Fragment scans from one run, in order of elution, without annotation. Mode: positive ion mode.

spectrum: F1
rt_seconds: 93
ions:
- [150.1000, 100]
- [156.1000, 8]

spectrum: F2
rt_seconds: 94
ions:
- [150.1000, 100]
- [156.1000, 10]

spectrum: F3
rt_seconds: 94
ions:
- [150.1000, 100]
- [156.1000, 10]

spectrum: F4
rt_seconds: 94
ions:
- [150.1000, 100]
- [156.1000, 7]

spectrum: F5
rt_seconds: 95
ions:
- [150.1000, 100]
- [156.1000, 9]

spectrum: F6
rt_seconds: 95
ions:
- [150.1000, 100]
- [156.1000, 13]

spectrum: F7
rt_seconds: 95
ions:
- [150.1000, 100]
- [156.1000, 14]

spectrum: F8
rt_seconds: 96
ions:
- [150.1000, 100]
- [156.1000, 14]

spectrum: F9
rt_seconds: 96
ions:
- [150.1000, 100]
- [156.1000, 14]

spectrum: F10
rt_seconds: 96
ions:
- [150.1000, 100]
- [156.1000, 20]

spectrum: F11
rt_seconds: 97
ions:
- [150.1000, 100]
- [156.1000, 25]

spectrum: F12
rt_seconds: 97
ions:
- [150.1000, 100]
- [156.1000, 28]

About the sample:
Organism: Mus musculus
Instrument: Waters Xevo-TQ-S
Treatment: TCDD
Time: 28 days
Method: ion-pair reversed phase LC-MS/MS, Xevo TQ-S
Material: Liver
Dose: 3.0 microgram per kilogram
Sample: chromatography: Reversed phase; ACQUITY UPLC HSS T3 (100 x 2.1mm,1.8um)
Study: Prj171 Mm TCDD RDDR-28D Male
